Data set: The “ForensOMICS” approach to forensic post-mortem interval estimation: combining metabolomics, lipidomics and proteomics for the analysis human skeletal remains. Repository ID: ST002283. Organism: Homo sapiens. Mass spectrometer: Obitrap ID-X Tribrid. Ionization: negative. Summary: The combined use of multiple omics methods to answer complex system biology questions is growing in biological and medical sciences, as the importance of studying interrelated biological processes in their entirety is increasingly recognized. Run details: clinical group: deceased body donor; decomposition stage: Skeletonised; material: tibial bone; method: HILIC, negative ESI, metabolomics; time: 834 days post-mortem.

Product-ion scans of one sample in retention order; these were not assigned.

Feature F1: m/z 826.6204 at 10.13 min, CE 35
{"msms": [[96.1293, 5], [100.9329, 82], [112.8776, 6], [115.9198, 39], [123.0684, 6], [158.9745, 100], [195.0898, 8], [313.2084, 10]]}

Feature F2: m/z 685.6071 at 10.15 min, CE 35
{"msms": [[88.1216, 21], [112.9847, 30], [167.0778, 20], [169.9145, 24], [194.1180, 20], [217.9990, 21], [340.1038, 21], [417.6901, 29], [506.3202, 26], [507.3200, 100], [639.4155, 62]]}

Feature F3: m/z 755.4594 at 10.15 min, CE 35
{"msms": [[93.8767, 6], [107.1082, 7], [115.9135, 7], [116.0798, 7], [151.9853, 7], [169.8991, 9], [332.3137, 11], [336.6595, 10], [379.4517, 12], [384.4598, 10], [409.0641, 10], [508.7769, 12], [577.3571, 89], [619.4035, 37], [709.4538, 100], [709.6494, 15]]}

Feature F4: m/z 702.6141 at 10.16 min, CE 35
{"msms": [[210.8512, 3], [261.0951, 3], [268.2738, 3], [304.9133, 4], [390.1355, 3], [664.6239, 5], [666.6370, 15], [702.6135, 100]]}

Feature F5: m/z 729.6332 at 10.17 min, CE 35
{"msms": [[170.1363, 78], [264.2056, 83], [271.3409, 80], [275.0964, 80], [374.0165, 83], [497.9548, 100]]}

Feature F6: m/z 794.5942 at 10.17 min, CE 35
{"msms": [[86.8864, 4], [100.9329, 64], [115.9199, 67], [158.9743, 100], [162.9774, 7], [483.2440, 10]]}

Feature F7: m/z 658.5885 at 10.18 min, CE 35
{"msms": [[87.9150, 3], [88.9275, 2], [128.0568, 2], [375.2365, 17], [462.2846, 11], [480.2947, 100], [480.3339, 4], [540.8337, 3], [594.3776, 3], [612.3911, 62]]}

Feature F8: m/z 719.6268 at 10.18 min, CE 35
{"msms": [[84.0088, 30], [135.8346, 21], [251.9304, 20], [262.1751, 22], [315.1215, 23], [331.2607, 24], [453.5060, 24], [458.0478, 23], [525.9780, 20], [617.3786, 25], [627.5220, 100], [634.6119, 30], [655.5521, 48], [673.5644, 92]]}

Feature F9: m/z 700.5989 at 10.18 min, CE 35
{"msms": [[129.1396, 19], [154.9313, 22], [472.7661, 19], [522.3467, 28], [637.0245, 18], [664.6264, 92], [700.6028, 100]]}

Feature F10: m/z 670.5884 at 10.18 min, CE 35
{"msms": [[137.0186, 10], [168.8346, 9], [210.9400, 10], [229.1951, 9], [241.2398, 8], [259.1257, 10], [408.8606, 10], [417.7521, 10], [670.5889, 100]]}

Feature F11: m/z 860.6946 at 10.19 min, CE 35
{"msms": [[98.0038, 1], [117.9341, 2], [129.9788, 2], [153.8486, 2], [213.1566, 2], [254.2475, 7], [261.9555, 3], [296.2573, 9], [321.0385, 3], [322.2719, 4], [407.2711, 2], [412.3309, 3], [416.6907, 3], [442.8561, 3], [632.4139, 3], [796.6754, 5], [814.4660, 3], [814.6885, 100]]}

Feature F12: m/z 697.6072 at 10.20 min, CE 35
{"msms": [[83.9479, 75], [157.8393, 72], [209.1879, 74], [245.0392, 76], [271.7229, 73], [332.6908, 72], [439.9172, 80], [501.0764, 86], [565.2714, 83], [608.2520, 100]]}

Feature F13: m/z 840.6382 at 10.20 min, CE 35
{"msms": [[89.0776, 2], [112.9852, 3], [116.0498, 5], [120.8663, 3], [121.0135, 2], [258.2831, 4], [273.9591, 4], [314.9674, 3], [338.2837, 9], [360.1487, 4], [447.1625, 4], [455.3410, 100], [472.1869, 4], [487.8340, 4], [776.5471, 26], [794.5574, 80]]}

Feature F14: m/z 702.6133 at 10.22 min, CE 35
{"msms": [[113.8411, 18], [122.1312, 16], [154.1262, 17], [156.8179, 16], [178.2236, 17], [192.9903, 15], [198.0644, 16], [212.0413, 15], [292.0179, 18], [304.8774, 16], [304.9131, 25], [430.8600, 22], [666.6455, 22], [702.6172, 100]]}

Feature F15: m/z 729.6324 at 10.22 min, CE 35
{"msms": [[93.6589, 7], [99.3275, 8], [123.0449, 6], [123.7247, 8], [135.4036, 7], [139.7736, 7], [161.4214, 8], [173.4042, 100], [232.1499, 8], [318.4564, 8], [507.4060, 9]]}

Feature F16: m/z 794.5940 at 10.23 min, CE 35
{"msms": [[91.9729, 4], [100.9329, 54], [100.9360, 9], [115.9199, 45], [116.1202, 6], [116.9557, 6], [117.9419, 6], [123.1500, 7], [135.9167, 8], [137.9857, 7], [143.1369, 8], [158.9743, 100], [159.9461, 7], [214.1133, 10], [259.8202, 8], [296.7436, 9], [581.1710, 9]]}

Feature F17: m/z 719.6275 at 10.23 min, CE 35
{"msms": [[83.1016, 17], [84.0091, 16], [130.0360, 16], [181.8150, 13], [193.9312, 17], [250.1934, 16], [260.8535, 14], [344.6959, 14], [405.2410, 14], [423.9811, 14], [440.3097, 15], [585.0197, 16], [627.5230, 100], [651.0027, 17], [655.5512, 29], [673.5657, 81], [694.0032, 17]]}

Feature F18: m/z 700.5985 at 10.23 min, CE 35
{"msms": [[213.8576, 43], [456.9276, 38], [480.2961, 45], [522.3456, 51], [568.3277, 49], [624.8992, 38], [664.6307, 48], [700.6013, 100]]}

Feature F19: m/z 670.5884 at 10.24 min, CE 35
{"msms": [[134.0529, 18], [251.9605, 21], [394.3539, 22], [615.4290, 20], [670.5881, 100]]}

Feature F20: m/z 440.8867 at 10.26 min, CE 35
{"msms": [[67.0020, 5], [95.9618, 5], [101.9450, 6], [130.8637, 6], [146.9603, 32], [174.9550, 100], [304.9125, 89], [310.3853, 5]]}

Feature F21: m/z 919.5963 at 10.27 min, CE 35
{"msms": [[96.9521, 1], [100.9328, 6], [115.9199, 3], [158.9743, 7], [162.9917, 2], [181.0042, 2], [289.8593, 2], [542.1820, 2], [560.6242, 2], [609.5043, 2], [627.5176, 5], [628.7094, 2], [741.6035, 100], [873.6995, 32], [916.8959, 2]]}

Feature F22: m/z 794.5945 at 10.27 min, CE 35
{"msms": [[100.9330, 48], [123.1361, 33], [158.9744, 100], [165.1686, 31], [194.1236, 31], [204.1281, 32], [209.8888, 34], [247.9888, 37], [261.9431, 34], [287.3156, 38], [305.2229, 40], [427.7667, 36], [430.6816, 37], [481.6906, 42], [492.0618, 46], [697.7928, 38], [700.5847, 44], [745.9520, 40]]}

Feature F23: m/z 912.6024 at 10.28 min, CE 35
{"msms": [[96.9086, 2], [104.0059, 3], [116.0760, 3], [154.1956, 4], [165.2154, 3], [182.8867, 4], [342.7723, 4], [385.1879, 4], [510.4203, 4], [543.9277, 4], [745.5065, 7], [759.5207, 6], [776.5471, 26], [778.7518, 4], [850.5665, 6], [866.5961, 100], [910.2870, 4]]}

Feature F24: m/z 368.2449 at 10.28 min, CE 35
{"msms": [[94.0586, 30], [126.9164, 31], [129.9201, 31], [150.1096, 32], [156.9972, 35], [224.0757, 65], [296.0968, 53], [324.0916, 100]]}

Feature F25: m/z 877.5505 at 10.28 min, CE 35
{"msms": [[100.9326, 5], [115.9197, 3], [158.9739, 8], [200.2310, 1], [223.9428, 2], [277.8987, 1], [320.8355, 2], [358.7563, 1], [395.7781, 2], [579.2587, 2], [609.5056, 3], [627.5184, 4], [699.5569, 100], [741.6039, 75], [741.6804, 2], [744.5134, 2], [759.6162, 2], [831.6535, 75]]}

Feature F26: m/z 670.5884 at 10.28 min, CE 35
{"msms": [[97.9909, 44], [105.0148, 44], [131.8281, 58], [156.8475, 46], [381.7022, 52], [559.0903, 49], [624.5882, 100], [658.0159, 51]]}

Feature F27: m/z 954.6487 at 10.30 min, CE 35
{"msms": [[101.8928, 3], [109.9031, 2], [131.9954, 4], [158.9749, 5], [245.3092, 4], [447.9436, 4], [597.6655, 5], [627.0017, 5], [647.4105, 5], [777.5405, 29], [819.5822, 17], [891.6265, 7], [909.6461, 100]]}

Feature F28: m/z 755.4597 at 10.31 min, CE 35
{"msms": [[95.0055, 6], [96.9245, 5], [110.9968, 6], [162.8664, 9], [177.9662, 8], [178.1317, 9], [250.8856, 9], [326.2427, 12], [375.9870, 10], [381.2823, 9], [419.8649, 10], [457.2139, 14], [577.3574, 100], [585.6302, 10], [619.4044, 60], [709.4545, 96]]}

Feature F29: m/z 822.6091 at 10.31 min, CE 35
{"msms": [[147.8885, 72], [169.1059, 69], [234.2969, 73], [247.2494, 85], [730.7574, 100]]}

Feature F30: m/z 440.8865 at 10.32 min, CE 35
{"msms": [[109.9888, 5], [133.9438, 5], [146.9602, 32], [174.9550, 100], [205.2477, 5], [240.1167, 5], [304.9124, 97], [400.1300, 5]]}

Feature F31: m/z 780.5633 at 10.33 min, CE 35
{"msms": [[88.8789, 29], [89.8685, 21], [90.0170, 21], [99.9563, 25], [105.0312, 35], [123.1623, 33], [135.1619, 36], [135.1679, 32], [186.0161, 47], [222.1709, 41], [304.9117, 100], [317.9513, 44], [325.3563, 44], [419.4796, 52], [504.8327, 47], [555.7542, 49], [609.0759, 56], [756.5798, 51]]}

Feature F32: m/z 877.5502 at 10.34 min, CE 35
{"msms": [[100.9328, 4], [115.9200, 2], [158.9745, 6], [415.7310, 2], [469.9475, 1], [609.5067, 6], [627.5195, 5], [699.5569, 100], [712.1132, 1], [741.6041, 74], [741.6807, 2], [759.6198, 2], [831.6533, 75]]}

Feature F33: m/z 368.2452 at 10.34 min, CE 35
{"msms": [[83.9120, 42], [199.0438, 52], [218.8558, 33], [224.0760, 99], [229.2785, 35], [254.0417, 34], [259.8824, 46], [267.1772, 41], [296.0968, 99], [324.0916, 100], [341.8718, 37]]}

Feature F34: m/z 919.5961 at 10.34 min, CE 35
{"msms": [[97.8682, 1], [100.9328, 8], [106.0579, 1], [115.9198, 3], [158.9742, 9], [199.9213, 2], [312.0204, 2], [334.6541, 2], [439.8285, 3], [470.3818, 2], [609.5039, 2], [741.6038, 100], [806.0768, 2], [873.6992, 34]]}

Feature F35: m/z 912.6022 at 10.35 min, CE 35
{"msms": [[102.9557, 2], [116.9898, 2], [130.9043, 3], [183.9497, 3], [198.1602, 3], [211.2674, 3], [239.7407, 4], [310.3423, 4], [340.8961, 3], [392.3333, 4], [588.1825, 5], [673.4076, 4], [739.3525, 4], [759.5233, 6], [776.5489, 18], [866.5965, 100]]}

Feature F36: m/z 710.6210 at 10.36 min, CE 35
{"msms": [[112.9858, 93], [326.0234, 100], [367.0512, 100], [436.9314, 85], [508.6721, 91], [548.9193, 97]]}

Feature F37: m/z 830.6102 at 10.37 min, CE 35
{"msms": [[108.8447, 57], [114.9216, 50], [123.0679, 81], [133.9279, 65], [184.8325, 80], [187.2415, 70], [233.7995, 81], [234.8316, 76], [239.7892, 70], [277.1794, 80], [565.3085, 89], [631.5878, 100]]}

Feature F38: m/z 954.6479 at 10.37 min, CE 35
{"msms": [[101.0748, 2], [128.0566, 3], [162.8515, 4], [181.0484, 4], [363.2189, 4], [558.2552, 5], [631.9398, 6], [657.3639, 5], [687.4871, 5], [745.9964, 5], [776.5485, 9], [777.5419, 30], [802.5729, 7], [819.5823, 18], [857.2189, 5], [891.6323, 7], [909.6458, 100]]}

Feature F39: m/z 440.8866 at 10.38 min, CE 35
{"msms": [[93.9972, 4], [126.1553, 4], [145.8710, 4], [146.9603, 30], [174.9550, 100], [210.0399, 4], [255.1324, 4], [304.9124, 69], [316.0181, 4]]}

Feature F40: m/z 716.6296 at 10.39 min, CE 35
{"msms": [[169.1949, 18], [319.0320, 18], [361.1285, 17], [361.3097, 18], [488.1740, 20], [716.6346, 100]]}

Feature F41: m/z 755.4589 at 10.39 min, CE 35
{"msms": [[124.0701, 8], [147.0778, 8], [147.9935, 8], [148.8195, 8], [202.9203, 9], [213.9990, 10], [235.1318, 10], [248.9601, 10], [255.2674, 11], [365.9508, 11], [557.8578, 10], [577.3573, 100], [619.4038, 36], [673.8535, 10], [709.4539, 84]]}

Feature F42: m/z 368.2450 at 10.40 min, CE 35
{"msms": [[87.9806, 33], [123.1477, 29], [135.0739, 33], [156.9975, 32], [199.0441, 28], [200.1080, 27], [215.0707, 26], [224.0753, 61], [261.9930, 27], [294.3541, 31], [296.0959, 61], [324.0916, 100]]}

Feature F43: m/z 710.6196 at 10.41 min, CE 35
{"msms": [[88.0923, 59], [112.9854, 100], [123.0352, 70], [136.9377, 58], [198.8500, 66], [199.0307, 64], [235.8435, 69], [235.9545, 60], [256.0376, 59], [257.9008, 67], [337.3470, 92], [394.7779, 64], [463.1079, 68], [589.3088, 66], [599.6097, 61]]}

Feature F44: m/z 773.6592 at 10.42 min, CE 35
{"msms": [[94.9294, 5], [103.9055, 5], [121.0078, 5], [123.0538, 6], [133.0815, 6], [158.9744, 8], [163.8694, 9], [198.0790, 9], [376.2382, 11], [401.4824, 9], [462.2842, 23], [463.2865, 35], [594.3817, 13], [595.3828, 100], [727.4797, 56]]}

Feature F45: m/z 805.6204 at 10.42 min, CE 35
{"msms": [[100.9329, 95], [115.9199, 68], [131.9642, 4], [146.9312, 5], [158.9743, 100], [167.9335, 5], [413.9332, 7], [558.4963, 7], [628.5197, 41], [629.5214, 36], [630.5208, 96], [657.6238, 7], [762.6163, 96]]}

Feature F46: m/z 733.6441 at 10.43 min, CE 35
{"msms": [[84.0085, 9], [91.9100, 7], [92.9040, 6], [114.1546, 7], [115.8397, 8], [117.9802, 8], [123.0597, 7], [138.0739, 9], [213.0010, 13], [219.9790, 11], [366.0912, 12], [462.3072, 14], [463.1109, 11], [463.3090, 18], [627.5180, 71], [648.6268, 43], [687.4323, 29], [687.5743, 100]]}

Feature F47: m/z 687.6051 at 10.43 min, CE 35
{"msms": [[123.0917, 36], [236.8791, 35], [277.2326, 35], [301.7572, 37], [309.3159, 34], [316.2198, 38], [325.2997, 38], [334.9301, 34], [343.8966, 35], [509.3265, 97], [641.4224, 73], [687.6040, 100]]}

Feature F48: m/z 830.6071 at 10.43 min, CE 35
{"msms": [[112.9848, 100], [123.0823, 31], [133.9711, 30], [150.9665, 24], [192.9771, 28], [295.1271, 38], [319.7868, 37], [429.4821, 33], [523.3069, 36]]}

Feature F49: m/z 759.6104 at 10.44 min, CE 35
{"msms": [[107.9512, 7], [112.9850, 14], [113.1094, 11], [123.1101, 11], [140.8336, 9], [147.0957, 11], [147.9321, 10], [160.1742, 10], [180.8683, 11], [331.0543, 12], [337.1664, 13], [468.2732, 14], [627.5199, 37], [633.4821, 14], [713.6718, 100]]}

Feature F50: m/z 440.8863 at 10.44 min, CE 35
{"msms": [[80.0414, 5], [116.0472, 5], [127.9631, 5], [146.9602, 42], [174.9550, 100], [227.7875, 5], [245.8242, 6], [304.9123, 84]]}

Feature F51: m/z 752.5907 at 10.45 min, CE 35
{"msms": [[102.9559, 100], [102.9592, 16], [370.8724, 26], [378.1427, 29], [446.2285, 26], [457.2278, 24], [472.9995, 28], [530.5101, 25], [638.3419, 38], [706.4977, 67]]}

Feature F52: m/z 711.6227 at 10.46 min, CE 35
{"msms": [[104.9685, 26], [116.8928, 27], [139.9445, 24], [195.8326, 24], [198.1453, 23], [231.9630, 23], [309.9275, 25], [343.2050, 29], [426.9108, 30], [577.3636, 41], [667.4131, 37], [667.6471, 100]]}

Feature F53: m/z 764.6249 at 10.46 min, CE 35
{"msms": [[112.9848, 5], [610.5112, 3], [627.5180, 20], [627.5728, 2], [628.5206, 100], [646.5370, 1], [700.5595, 4], [702.5396, 8], [718.4957, 2], [718.5706, 66], [718.6456, 2]]}

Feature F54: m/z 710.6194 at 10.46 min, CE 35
{"msms": [[174.9568, 89], [182.0635, 76], [183.0810, 75], [189.0594, 100], [492.0783, 95], [538.6172, 92]]}

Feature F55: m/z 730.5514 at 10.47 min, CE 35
{"msms": [[100.9332, 9], [123.0815, 6], [156.8401, 7], [158.9755, 12], [375.2390, 12], [462.2876, 92], [552.3386, 82], [594.3856, 62], [612.3947, 8], [684.4362, 100]]}

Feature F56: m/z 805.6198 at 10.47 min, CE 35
{"msms": [[99.9250, 2], [100.9329, 63], [105.0617, 1], [115.9199, 55], [116.9277, 2], [130.9828, 3], [158.9745, 100], [398.6974, 2], [450.9204, 2], [485.9505, 2], [577.7357, 2], [628.5215, 14], [629.5219, 19], [630.3185, 3], [630.5225, 36], [762.4244, 3], [762.6194, 40]]}

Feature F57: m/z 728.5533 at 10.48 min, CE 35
{"msms": [[86.9991, 80], [89.0077, 78], [95.9371, 88], [107.1040, 87], [112.9858, 98], [123.0304, 94], [255.8684, 88], [270.7892, 85], [302.6714, 100], [489.1132, 84], [578.0187, 100]]}

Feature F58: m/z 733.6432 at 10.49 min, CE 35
{"msms": [[84.0085, 30], [121.0513, 8], [121.8845, 8], [145.8271, 9], [153.8669, 9], [192.8795, 9], [231.9491, 12], [255.9930, 12], [392.3880, 15], [524.1707, 13], [587.7722, 13], [627.5182, 99], [641.5256, 14], [648.6267, 47], [687.4337, 21], [687.5740, 100]]}

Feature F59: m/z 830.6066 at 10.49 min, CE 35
{"msms": [[91.9090, 11], [94.8969, 13], [106.8923, 16], [108.1450, 16], [112.9848, 100], [114.0659, 15], [143.8303, 18], [145.0072, 18], [221.8177, 20], [529.8860, 27], [557.8655, 25], [620.6188, 24], [794.5557, 43], [799.5668, 28]]}

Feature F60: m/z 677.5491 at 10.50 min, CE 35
{"msms": [[302.8396, 1], [365.2467, 5], [389.2473, 2], [470.7595, 1], [618.8138, 1], [643.0486, 1], [677.5489, 100]]}

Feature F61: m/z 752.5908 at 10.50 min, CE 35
{"msms": [[94.9154, 16], [102.9560, 100], [106.0661, 25], [107.0999, 19], [108.8577, 20], [108.8620, 19], [110.0944, 24], [122.9331, 30], [173.9602, 32], [215.1269, 35], [252.7466, 35], [373.7913, 34], [616.5546, 36], [706.4962, 63]]}

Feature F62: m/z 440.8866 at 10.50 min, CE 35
{"msms": [[146.9603, 29], [153.8301, 4], [156.0825, 5], [174.9551, 100], [182.0493, 5], [200.2456, 5], [304.9124, 96], [353.4139, 5], [374.0281, 5], [381.8828, 4], [383.9682, 4]]}

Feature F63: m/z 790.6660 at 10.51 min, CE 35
{"msms": [[118.0506, 3], [130.0502, 4], [402.3206, 14], [403.3237, 15], [627.5185, 10], [655.5493, 50], [745.5988, 27], [755.6932, 100]]}

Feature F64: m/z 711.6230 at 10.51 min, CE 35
{"msms": [[88.0386, 31], [90.9935, 27], [101.8760, 29], [116.9096, 27], [141.9322, 26], [174.9561, 94], [285.0035, 26], [303.8744, 27], [304.9145, 100], [634.4772, 31], [635.0782, 30]]}

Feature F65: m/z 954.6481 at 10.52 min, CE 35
{"msms": [[121.9988, 4], [122.9809, 3], [130.8489, 3], [183.9500, 4], [185.0161, 4], [239.8183, 4], [245.9914, 4], [266.0906, 4], [266.1095, 4], [436.3145, 4], [538.9479, 5], [588.6718, 5], [687.4874, 6], [776.5490, 10], [777.5416, 39], [819.5803, 20], [849.5755, 5], [909.6452, 100]]}

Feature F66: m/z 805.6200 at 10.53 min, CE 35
{"msms": [[88.9664, 4], [100.9331, 33], [115.9202, 20], [122.9798, 5], [135.9230, 4], [157.0278, 5], [158.9747, 45], [183.1846, 6], [441.2686, 7], [484.7612, 7], [565.6883, 7], [627.5164, 7], [628.5219, 62], [629.5209, 46], [630.5228, 87], [678.1287, 7], [762.4207, 10], [762.6196, 100]]}

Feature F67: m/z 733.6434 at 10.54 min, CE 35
{"msms": [[84.0087, 6], [150.1076, 8], [219.1007, 9], [261.8680, 10], [282.9784, 10], [308.7147, 12], [435.8102, 11], [553.0574, 12], [555.3348, 15], [627.5190, 88], [687.4326, 24], [687.5750, 100]]}

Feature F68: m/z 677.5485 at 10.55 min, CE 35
{"msms": [[161.1589, 1], [189.7779, 1], [203.9332, 1], [244.2206, 1], [267.2688, 1], [294.0804, 1], [305.1904, 1], [365.2467, 4], [389.2460, 4], [425.2664, 1], [474.8774, 1], [614.8591, 1], [677.5486, 100]]}

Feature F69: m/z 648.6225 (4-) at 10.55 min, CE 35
{"msms": [[173.0462, 12], [173.4007, 100], [173.4106, 100], [181.5004, 11], [191.7285, 13], [197.9912, 11], [309.0186, 13], [339.3032, 12], [480.2947, 36], [492.2774, 14], [612.3922, 27], [648.6262, 16], [658.0038, 14], [1216.0792, 14], [1224.3168, 16], [1605.4666, 16], [1919.7505, 18]]}

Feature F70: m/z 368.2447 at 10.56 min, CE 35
{"msms": [[104.1381, 24], [183.0490, 32], [199.0451, 30], [224.0757, 79], [240.9500, 22], [296.0968, 37], [324.0912, 100]]}

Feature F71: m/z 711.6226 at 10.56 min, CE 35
{"msms": [[113.0343, 63], [123.0275, 61], [132.9011, 100], [178.9761, 61], [203.8201, 67], [224.0065, 69], [316.3606, 83], [349.3024, 80], [518.8795, 73], [594.8384, 74], [692.8329, 69]]}

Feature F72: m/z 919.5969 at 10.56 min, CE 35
{"msms": [[100.9327, 5], [115.9198, 4], [122.9702, 1], [158.9743, 5], [233.0829, 1], [267.8971, 2], [277.9410, 2], [316.7495, 2], [429.8445, 2], [609.5068, 6], [669.8553, 2], [709.7068, 2], [712.1797, 2], [741.5252, 3], [741.6037, 100], [741.6812, 3], [808.4938, 2], [873.7000, 37]]}

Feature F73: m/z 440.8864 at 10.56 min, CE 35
{"msms": [[74.9461, 4], [85.9047, 4], [94.0364, 4], [141.9506, 5], [146.9603, 36], [161.9815, 6], [164.1186, 6], [174.9550, 100], [241.9329, 5], [273.2998, 5], [304.9122, 89], [420.0412, 5]]}

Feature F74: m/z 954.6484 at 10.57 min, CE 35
{"msms": [[97.0562, 3], [115.8829, 3], [123.0338, 4], [163.9308, 4], [189.9492, 4], [307.3239, 5], [484.0704, 4], [663.5295, 4], [776.5488, 7], [777.5427, 38], [801.0991, 5], [819.5821, 29], [828.4473, 6], [909.6462, 100]]}
